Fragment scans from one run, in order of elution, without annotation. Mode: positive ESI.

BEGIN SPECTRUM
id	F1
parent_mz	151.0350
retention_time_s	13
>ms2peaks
68.9823,16
82.0148,9
86.9937,51
87.9926,7
96.9889,11
98.9786,8
100.0244,32
105.0035,100
106.0026,8
107.0024,8
110.0076,7
116.9861,6
118.0353,13
120.0322,7
123.0136,48
128.0194,35
130.0161,7
146.0296,30
END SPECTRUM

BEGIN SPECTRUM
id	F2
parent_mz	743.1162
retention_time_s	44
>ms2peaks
105.0699,10
122.0960,18
622.0256,100
623.0295,14
END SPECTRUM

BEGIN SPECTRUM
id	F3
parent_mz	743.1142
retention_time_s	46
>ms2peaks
105.0699,11
122.0958,17
539.9961,3
622.0261,100
623.0296,15
END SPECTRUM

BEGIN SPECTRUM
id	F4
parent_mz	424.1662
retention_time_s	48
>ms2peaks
112.0828,3
118.0857,63
119.0885,7
156.0679,4
229.1292,6
248.0386,13
290.0577,5
307.0876,100
308.0882,15
309.0878,7
END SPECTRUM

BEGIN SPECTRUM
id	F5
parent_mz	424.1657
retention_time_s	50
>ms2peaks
112.0823,4
118.0853,67
119.0879,6
212.1068,4
229.1279,11
247.0647,3
248.0386,16
249.0391,3
290.0618,6
307.0882,100
308.0869,21
309.0838,6
END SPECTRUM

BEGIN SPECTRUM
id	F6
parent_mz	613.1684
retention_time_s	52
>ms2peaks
248.0400,3
307.0871,100
308.0902,15
309.0838,11
329.0699,4
END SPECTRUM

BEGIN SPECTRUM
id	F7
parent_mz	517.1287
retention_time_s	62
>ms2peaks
146.0591,15
159.0882,5
188.0693,100
189.0737,11
203.0522,6
205.0956,30
206.0974,6
335.0206,5
END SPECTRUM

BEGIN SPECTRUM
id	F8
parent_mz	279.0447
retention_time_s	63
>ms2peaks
84.0453,12
97.0280,5
104.9824,77
106.9784,5
127.0352,5
129.0634,6
130.0487,100
131.0520,7
132.9784,5
150.0013,8
150.9872,6
END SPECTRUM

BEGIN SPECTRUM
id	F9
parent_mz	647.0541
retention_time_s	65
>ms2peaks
332.0071,3
335.0209,100
336.0224,15
337.0172,7
337.1016,17
END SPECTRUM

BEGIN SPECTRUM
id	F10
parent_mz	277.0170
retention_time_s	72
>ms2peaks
97.0288,20
99.0416,3
104.9819,100
105.9850,5
106.9774,9
109.0275,8
127.0374,18
132.9781,15
145.0506,5
END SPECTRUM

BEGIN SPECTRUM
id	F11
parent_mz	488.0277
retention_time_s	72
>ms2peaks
174.0208,29
185.0027,15
194.0062,26
227.0139,11
248.0155,11
248.9549,28
250.9858,13
257.0230,17
266.9645,16
286.9995,16
290.9646,41
293.0327,11
302.0033,32
308.9718,11
323.0045,30
332.0099,100
333.0114,43
398.9354,30
END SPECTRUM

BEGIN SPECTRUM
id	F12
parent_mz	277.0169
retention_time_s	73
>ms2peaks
81.0342,3
97.0273,22
104.9816,100
105.9828,4
106.9782,10
109.0271,10
127.0380,19
132.9767,8
145.0460,8
150.9866,3
END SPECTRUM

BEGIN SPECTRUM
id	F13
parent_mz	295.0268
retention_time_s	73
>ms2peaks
85.0293,3
97.0279,3
104.9817,68
109.0279,5
119.0350,4
127.0378,25
132.9757,16
136.0596,100
150.9879,8
END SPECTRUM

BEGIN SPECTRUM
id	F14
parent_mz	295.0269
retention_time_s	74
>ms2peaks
85.0270,3
97.0285,5
104.9817,100
105.9826,5
106.9784,8
109.0267,5
127.0370,30
132.9753,24
133.9783,3
136.0601,66
150.9867,11
199.0598,4
END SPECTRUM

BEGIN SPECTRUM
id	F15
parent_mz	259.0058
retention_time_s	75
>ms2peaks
81.0344,6
84.0450,8
104.9815,100
105.9814,8
106.9778,16
109.0271,67
127.0365,15
139.0398,6
152.1102,5
181.0479,11
198.1137,6
END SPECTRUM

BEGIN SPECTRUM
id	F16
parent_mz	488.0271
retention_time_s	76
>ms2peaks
127.0400,7
185.0018,9
194.0075,44
195.0065,7
227.0108,11
248.0183,9
248.9566,24
257.0259,8
266.9668,9
286.9936,8
290.9621,19
302.0030,20
308.9797,7
323.0077,18
332.0120,100
333.0084,18
380.9211,8
398.9322,33
END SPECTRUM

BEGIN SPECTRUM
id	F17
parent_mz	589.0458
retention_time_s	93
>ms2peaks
85.0266,4
97.0267,9
104.9805,30
109.0255,24
110.0309,4
127.0377,100
132.9768,47
134.9716,6
145.0473,7
150.9852,45
204.9954,5
259.0068,15
277.0176,39
278.0130,4
279.1871,7
295.0277,13
319.0296,7
335.0187,4
END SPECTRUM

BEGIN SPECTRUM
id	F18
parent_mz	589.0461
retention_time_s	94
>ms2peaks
85.0282,5
97.0282,12
99.0447,4
104.9810,24
105.9859,4
109.0265,31
110.0299,5
127.0374,100
128.0393,7
132.9760,36
133.9777,4
145.0485,11
150.9856,45
151.9856,4
259.0070,19
277.0161,37
295.0278,16
335.0176,9
END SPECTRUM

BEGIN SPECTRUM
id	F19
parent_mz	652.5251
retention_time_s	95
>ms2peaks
127.0384,3
277.0148,4
324.9467,7
335.0193,77
336.0218,28
337.0159,100
337.1001,43
338.0185,16
338.1034,15
339.0150,8
339.1083,5
339.9978,9
342.0572,5
366.9549,6
END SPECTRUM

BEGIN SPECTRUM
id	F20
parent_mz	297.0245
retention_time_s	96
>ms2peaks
85.0285,7
104.9812,100
105.9822,5
106.9769,9
109.0267,5
120.0790,24
127.0371,31
131.0440,4
132.9766,29
150.9844,9
186.0888,5
199.0582,5
END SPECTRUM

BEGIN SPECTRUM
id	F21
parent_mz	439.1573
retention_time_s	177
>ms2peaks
185.0389,11
202.0562,8
203.0612,3
237.0272,7
251.0237,3
259.0769,4
439.1561,100
END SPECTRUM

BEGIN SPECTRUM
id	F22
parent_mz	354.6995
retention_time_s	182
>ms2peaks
103.0539,4
130.0651,6
131.0487,59
132.0516,4
156.0802,10
186.0911,85
187.0927,9
232.0965,100
233.0989,13
END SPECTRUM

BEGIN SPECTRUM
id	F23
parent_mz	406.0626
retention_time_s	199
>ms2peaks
84.0460,7
104.9824,7
109.0285,9
114.0530,14
126.0522,6
127.0402,10
130.0486,11
136.0755,18
140.0660,5
142.0504,27
164.0704,36
176.0704,6
182.0801,18
192.0652,47
193.0679,10
210.0712,6
238.0712,100
239.0749,14
END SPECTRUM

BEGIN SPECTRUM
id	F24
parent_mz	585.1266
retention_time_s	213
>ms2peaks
127.0387,2
136.0746,4
182.0830,2
203.0817,3
223.0256,2
247.1094,4
271.0744,2
337.0405,2
423.0771,3
525.1115,2
567.1114,2
585.1295,100
END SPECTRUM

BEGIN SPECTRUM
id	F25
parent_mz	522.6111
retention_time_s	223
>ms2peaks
89.0582,20
120.0813,22
133.0858,38
136.0771,71
177.0332,28
235.1436,18
307.0907,100
309.0860,15
503.2999,19
END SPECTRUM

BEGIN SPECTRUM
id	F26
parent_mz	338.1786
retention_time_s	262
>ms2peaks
86.0957,7
130.0648,32
132.0803,34
142.0650,6
159.0906,71
170.0608,36
174.0918,9
184.1117,9
188.1075,6
203.0694,7
203.1174,21
204.1028,9
220.0988,8
249.1235,100
250.1261,13
273.1957,51
274.1993,12
288.1337,7
END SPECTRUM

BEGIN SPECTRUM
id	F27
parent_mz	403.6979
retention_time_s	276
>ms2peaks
104.0510,5
130.0657,8
158.0828,10
159.0588,5
159.0925,13
170.0599,5
197.1100,8
203.1181,13
204.1009,6
245.1090,7
249.1223,100
250.1257,15
273.1970,29
290.1296,27
291.1378,6
302.1876,9
348.1900,30
362.2041,8
END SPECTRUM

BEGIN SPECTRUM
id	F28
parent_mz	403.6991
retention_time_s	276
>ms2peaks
86.0977,8
104.0540,8
130.0662,8
159.0601,9
159.0922,28
170.0596,8
187.0869,9
203.1158,23
232.0965,8
245.1105,10
249.1234,100
250.1260,17
273.1957,29
274.1985,9
290.1286,25
302.1885,8
348.1918,24
362.2082,9
END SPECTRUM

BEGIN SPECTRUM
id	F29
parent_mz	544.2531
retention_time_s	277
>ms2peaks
127.0390,17
145.0487,20
185.0115,18
203.0235,48
219.0171,17
221.0322,22
237.0278,18
245.0349,22
253.1951,100
254.1977,28
271.2025,16
305.0534,17
308.1637,22
317.1696,26
326.1755,27
331.0721,16
519.2599,19
535.2510,15
END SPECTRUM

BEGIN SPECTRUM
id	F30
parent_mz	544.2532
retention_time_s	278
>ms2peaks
127.0389,18
145.0496,22
185.0111,22
203.0226,56
219.0182,24
221.0290,21
237.0280,18
245.0334,20
253.1938,100
254.1975,27
263.0451,18
271.2077,24
308.1620,28
317.1699,25
326.1721,20
349.0800,17
519.2623,20
544.2541,22
END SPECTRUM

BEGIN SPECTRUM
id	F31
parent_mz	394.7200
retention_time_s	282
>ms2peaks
86.0968,7
130.0673,8
132.0820,10
141.1026,37
159.0910,34
174.0896,6
187.0879,6
203.1177,26
204.1020,7
232.0993,6
249.1229,100
250.1254,17
272.1736,19
273.1961,30
274.1987,10
302.1888,7
348.1901,23
349.1914,6
END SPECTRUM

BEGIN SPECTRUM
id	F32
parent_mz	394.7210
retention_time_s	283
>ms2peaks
86.0969,18
132.0796,8
141.1021,41
159.0921,27
160.0960,6
170.0621,6
188.1065,7
203.0707,11
203.1172,13
220.0979,11
232.0964,7
249.1239,100
250.1272,13
272.1784,12
273.1967,26
302.1850,6
303.1673,6
348.1908,25
END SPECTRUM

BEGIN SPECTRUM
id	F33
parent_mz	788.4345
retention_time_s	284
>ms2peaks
141.1052,5
249.1243,10
348.1918,4
362.2064,24
363.2105,4
376.1938,3
461.2750,30
462.2757,14
489.2729,100
490.2747,23
491.2803,7
END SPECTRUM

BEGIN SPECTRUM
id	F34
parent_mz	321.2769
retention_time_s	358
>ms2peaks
127.0721,5
139.0703,5
209.1498,100
210.1521,11
321.2747,20
END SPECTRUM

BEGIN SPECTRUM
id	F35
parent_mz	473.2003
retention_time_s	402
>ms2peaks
81.0691,6
93.0733,6
95.0855,17
97.1034,4
109.1023,8
119.0850,4
123.1169,7
133.0987,5
263.2359,4
306.2784,9
337.2134,6
337.2742,100
473.2009,12
END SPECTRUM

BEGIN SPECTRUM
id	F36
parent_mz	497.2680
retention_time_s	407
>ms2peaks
120.9671,6
195.0024,16
210.9710,4
228.9772,5
246.9915,4
337.2042,12
337.2750,37
338.2808,8
359.2579,4
377.2719,5
417.1686,4
439.2259,12
455.1939,9
457.2342,100
458.2382,18
473.2003,98
474.1999,21
475.2055,7
END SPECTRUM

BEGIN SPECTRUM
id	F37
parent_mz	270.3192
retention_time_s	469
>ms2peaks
71.0881,4
85.1029,15
270.3189,100
END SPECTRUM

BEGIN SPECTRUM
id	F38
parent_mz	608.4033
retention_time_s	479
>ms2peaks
109.1033,15
110.1077,5
155.1102,7
173.1215,4
198.1527,5
229.1428,9
239.2400,5
467.3794,100
468.3838,26
469.3842,5
590.3859,5
END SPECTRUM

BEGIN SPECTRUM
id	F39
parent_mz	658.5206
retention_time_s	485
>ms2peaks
89.0615,37
133.0875,100
134.0907,12
175.0969,7
177.1157,79
221.1417,11
291.2448,8
327.2071,12
459.2911,62
460.2909,15
519.4064,8
520.4155,9
641.5011,12
658.5211,23
END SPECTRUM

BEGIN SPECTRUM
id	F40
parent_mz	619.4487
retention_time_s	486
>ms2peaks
269.9387,2
289.9484,2
329.9668,2
331.9587,4
373.9685,2
393.9768,7
395.9778,2
413.9879,5
415.9784,5
416.9683,2
455.9960,9
457.9915,2
476.0009,8
477.9979,14
540.0151,41
541.0170,4
558.0274,18
619.4501,100
END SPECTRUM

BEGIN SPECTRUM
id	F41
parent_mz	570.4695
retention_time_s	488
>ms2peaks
89.0613,57
133.0876,100
134.0908,11
177.1142,51
178.1202,9
221.1445,10
327.2110,7
371.2324,87
372.2359,15
553.4347,6
570.4678,8
END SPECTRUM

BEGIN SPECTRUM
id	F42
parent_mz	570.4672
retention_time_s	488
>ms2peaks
89.0619,55
133.0879,100
134.0876,5
177.1133,28
195.1288,5
221.1442,8
327.2161,6
371.2353,63
372.2358,14
570.4651,6
END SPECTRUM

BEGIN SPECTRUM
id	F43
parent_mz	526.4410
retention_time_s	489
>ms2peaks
89.0616,39
107.0707,5
133.0877,100
177.1163,41
178.1185,6
221.1432,4
239.1510,7
283.1785,6
327.2070,53
328.2010,7
329.2120,5
523.6151,11
526.4393,5
END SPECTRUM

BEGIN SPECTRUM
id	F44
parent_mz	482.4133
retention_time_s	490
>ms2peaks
89.0602,50
133.0874,100
177.1156,38
195.1267,14
239.1452,17
283.1799,90
END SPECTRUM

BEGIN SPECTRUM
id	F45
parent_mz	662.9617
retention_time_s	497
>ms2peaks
89.0616,72
124.0820,30
133.0879,100
177.1147,59
184.0749,53
289.1746,34
333.1920,51
377.2211,49
622.0359,59
END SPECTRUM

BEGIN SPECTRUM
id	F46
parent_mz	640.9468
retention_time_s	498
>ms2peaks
89.0637,68
124.0843,36
133.0878,71
144.0786,28
158.0959,30
177.1125,35
289.1602,31
333.1901,100
377.2141,48
467.3818,59
END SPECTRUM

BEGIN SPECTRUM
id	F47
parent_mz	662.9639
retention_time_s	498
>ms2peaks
89.0608,50
177.1157,100
184.0818,60
210.1205,50
333.1928,46
377.2163,56
489.3622,69
622.0350,95
END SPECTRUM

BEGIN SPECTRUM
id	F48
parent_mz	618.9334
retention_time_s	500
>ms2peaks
133.0882,9
177.1158,6
331.9603,7
333.1945,6
351.9669,8
377.2222,6
393.9767,19
395.9822,6
413.9846,9
415.9778,11
455.9948,20
457.9912,7
476.0016,25
477.9983,45
540.0169,100
541.0245,10
558.0258,41
559.0264,5
END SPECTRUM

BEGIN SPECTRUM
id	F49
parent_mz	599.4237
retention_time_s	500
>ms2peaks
89.0616,27
124.0840,22
133.0895,100
144.0802,28
151.0975,15
158.0945,15
166.0930,19
177.1130,34
180.1059,19
289.1648,42
333.1905,54
377.2214,65
413.2971,16
421.2583,17
457.3262,16
596.3870,31
596.8941,15
597.4050,23
END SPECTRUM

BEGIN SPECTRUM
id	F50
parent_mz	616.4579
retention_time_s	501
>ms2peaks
89.0603,23
133.0890,29
177.1185,21
183.2145,18
289.1640,18
331.9623,18
333.1908,26
377.2195,17
393.9776,32
413.9863,33
415.9772,27
455.9901,15
475.9986,17
478.0008,43
540.0162,100
558.0273,51
END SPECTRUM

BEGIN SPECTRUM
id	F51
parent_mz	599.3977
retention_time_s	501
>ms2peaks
71.0883,1
89.0623,3
117.0921,2
133.0885,4
144.0797,2
177.1176,2
205.1472,1
289.1712,2
333.1912,6
375.2022,1
377.2239,6
413.2908,2
419.2363,1
421.2468,1
457.3356,1
596.3856,4
596.8930,2
599.3992,100
END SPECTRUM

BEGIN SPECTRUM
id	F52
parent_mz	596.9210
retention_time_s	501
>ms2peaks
89.0629,20
102.0725,16
131.0715,17
133.0885,100
136.0820,14
158.0949,27
177.1149,73
180.1059,19
221.1447,17
289.1681,21
333.1958,64
334.1916,14
375.2032,23
377.2234,41
429.2900,14
END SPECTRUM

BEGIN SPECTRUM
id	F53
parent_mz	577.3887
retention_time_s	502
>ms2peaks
85.1044,1
89.0610,1
102.0710,1
117.0929,1
133.0877,6
158.0975,2
177.1132,2
289.1696,2
333.1957,6
377.2214,4
378.2282,1
419.2297,1
421.2477,1
443.3102,1
463.2605,1
574.3723,3
574.8784,2
577.3840,100
END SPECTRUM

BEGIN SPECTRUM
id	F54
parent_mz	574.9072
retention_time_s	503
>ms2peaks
87.0477,16
89.0621,57
102.0699,26
124.0842,22
133.0888,100
146.0954,17
158.0956,40
177.1147,42
183.2144,16
205.1465,15
221.1427,21
289.1664,36
290.1735,17
333.1943,68
334.2005,17
377.2260,56
419.2283,18
421.2433,22
END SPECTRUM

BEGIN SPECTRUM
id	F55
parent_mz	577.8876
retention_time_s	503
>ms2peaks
89.0619,4
133.0898,5
144.0775,3
166.0919,2
177.1146,3
183.2153,2
221.1427,2
289.1651,3
333.1936,10
334.1961,2
377.2191,6
378.2247,2
413.2947,2
419.2233,2
421.2463,2
574.8781,6
575.3820,2
577.8866,100
END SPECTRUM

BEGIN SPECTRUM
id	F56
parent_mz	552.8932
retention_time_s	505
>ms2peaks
85.1038,10
89.0618,38
117.0930,16
124.0821,14
133.0894,100
144.0809,10
151.0997,10
158.0948,17
177.1161,38
221.1411,12
289.1689,22
333.1952,63
375.2000,16
377.2238,40
413.3102,17
421.2399,16
429.2917,11
551.3193,14
END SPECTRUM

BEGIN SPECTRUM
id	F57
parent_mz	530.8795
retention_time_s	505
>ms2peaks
89.0608,78
102.0696,23
133.0877,100
146.0929,34
151.0975,26
158.0944,39
177.1134,45
221.1442,39
289.1671,77
333.1959,96
334.2011,34
377.2251,70
399.2816,23
413.2959,39
419.2384,33
421.2401,35
429.2915,36
463.2574,23
END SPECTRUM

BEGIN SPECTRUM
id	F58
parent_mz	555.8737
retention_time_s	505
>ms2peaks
85.1006,4
133.0877,10
177.1140,5
289.1671,6
333.1888,7
375.2067,2
377.2234,5
552.3638,4
552.8703,3
555.8725,100
END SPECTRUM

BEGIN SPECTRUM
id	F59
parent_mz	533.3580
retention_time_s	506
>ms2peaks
89.0614,4
133.0889,4
144.0801,1
151.0966,1
166.0925,2
289.1647,3
315.2972,1
333.1927,8
363.1779,2
375.2016,1
377.2213,6
378.2251,1
419.2361,2
421.2507,2
530.3497,4
530.8560,2
531.3604,2
533.3581,100
END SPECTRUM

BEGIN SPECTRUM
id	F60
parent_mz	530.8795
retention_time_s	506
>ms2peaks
89.0604,44
117.0915,32
124.0840,23
133.0885,100
144.0781,19
158.0925,21
177.1153,35
183.2096,17
195.1272,16
221.1443,27
289.1721,21
333.1948,50
334.2003,20
375.2013,20
377.2209,37
421.2500,15
END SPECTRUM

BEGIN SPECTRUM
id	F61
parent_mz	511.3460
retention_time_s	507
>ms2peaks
89.0628,2
133.0879,7
177.1135,2
289.1650,4
331.1776,2
333.1949,6
334.1976,1
375.2054,3
377.2292,6
378.2215,2
399.2827,2
413.2941,1
419.2314,3
421.2485,3
508.3291,5
508.8352,5
509.3386,2
511.3437,100
END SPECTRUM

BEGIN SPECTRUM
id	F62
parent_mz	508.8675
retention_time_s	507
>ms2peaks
80.0566,14
89.0605,27
102.0688,23
124.0842,16
133.0880,100
158.1012,14
177.1144,44
188.1077,19
289.1662,39
331.1749,14
333.1942,67
334.1985,20
375.2083,20
377.2189,54
378.2281,22
399.2797,14
419.2327,22
421.2489,29
END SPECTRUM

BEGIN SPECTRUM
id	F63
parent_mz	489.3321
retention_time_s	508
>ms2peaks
89.0625,4
124.0837,3
133.0879,6
151.1021,2
158.0974,3
177.1157,3
289.1680,5
333.1929,8
334.1971,3
363.1677,3
375.2067,4
377.2220,10
378.2264,2
443.3011,2
486.3291,9
486.8280,4
487.3195,3
489.3304,100
END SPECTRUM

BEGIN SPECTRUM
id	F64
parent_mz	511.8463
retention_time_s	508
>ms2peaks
89.0600,4
133.0874,6
177.1165,4
289.1633,4
331.2227,4
333.2016,7
334.2068,4
377.2222,10
508.8494,6
509.5994,4
511.8453,100
END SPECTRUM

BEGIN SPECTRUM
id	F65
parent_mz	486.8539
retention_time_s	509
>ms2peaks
89.0631,19
117.0934,21
133.0894,100
144.0780,21
151.0957,18
177.1107,24
289.1685,41
333.1941,79
375.2017,19
377.2260,61
413.2940,16
419.2315,23
463.2623,20
481.2767,19
END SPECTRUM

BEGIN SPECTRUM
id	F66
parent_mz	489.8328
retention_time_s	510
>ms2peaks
89.0586,4
133.0881,12
289.1700,8
333.1917,15
363.1791,5
377.2240,10
443.3054,6
463.2613,4
486.8160,5
487.3242,6
487.3716,4
489.8337,100
END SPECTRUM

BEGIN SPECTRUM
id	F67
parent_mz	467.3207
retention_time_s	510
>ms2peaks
89.0643,3
133.0863,4
177.1173,4
289.1677,6
333.1923,12
375.2101,3
377.2241,7
413.2954,2
421.2512,3
464.3023,9
464.8132,12
467.3168,100
END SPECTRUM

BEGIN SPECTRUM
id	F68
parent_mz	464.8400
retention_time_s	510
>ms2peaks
85.1036,22
89.0621,40
133.0891,100
177.1162,40
183.2141,28
289.1731,59
333.1874,80
375.2145,27
377.2206,70
399.2768,26
419.2397,26
421.2479,31
443.3009,23
457.3307,25
END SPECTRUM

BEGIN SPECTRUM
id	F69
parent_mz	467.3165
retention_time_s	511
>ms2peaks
133.0868,8
289.1656,5
290.1692,4
333.1906,13
377.2178,5
421.2497,4
464.3106,14
464.8096,6
465.3030,4
467.3170,100
END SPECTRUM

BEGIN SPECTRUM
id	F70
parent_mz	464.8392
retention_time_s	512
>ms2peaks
133.0891,51
289.1699,31
333.1930,100
375.2052,30
377.2214,42
419.2416,37
END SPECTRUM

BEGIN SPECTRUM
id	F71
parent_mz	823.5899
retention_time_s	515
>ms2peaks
177.1151,1
184.0788,1
203.0519,1
821.6298,1
823.5907,100
END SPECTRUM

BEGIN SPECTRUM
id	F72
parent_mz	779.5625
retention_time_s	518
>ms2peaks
184.0772,3
779.5613,100
END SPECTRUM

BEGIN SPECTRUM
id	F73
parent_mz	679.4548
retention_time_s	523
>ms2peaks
85.1040,2
89.0633,2
133.0879,2
161.1186,2
289.1699,2
333.1922,5
377.2193,3
399.2809,2
413.2903,2
677.4529,2
679.4533,100
END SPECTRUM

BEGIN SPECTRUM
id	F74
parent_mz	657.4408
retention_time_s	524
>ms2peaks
89.0619,3
133.0879,4
177.1205,2
279.2109,3
289.1678,5
290.1723,1
333.1938,3
334.1988,2
375.2049,2
377.2189,3
463.2564,1
654.4282,1
657.4407,100
END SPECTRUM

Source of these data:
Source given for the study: food metagenome
MS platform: maXis
Preparation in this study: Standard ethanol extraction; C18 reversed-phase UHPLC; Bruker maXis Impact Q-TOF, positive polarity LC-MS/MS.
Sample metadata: treatment: raw; extract: ethanol; method: C18 RP-UHPLC, positive mode, maXis Impact; material: white asparagus
Title: GFOP - Food - Plate12 fruit vegetable
Tags: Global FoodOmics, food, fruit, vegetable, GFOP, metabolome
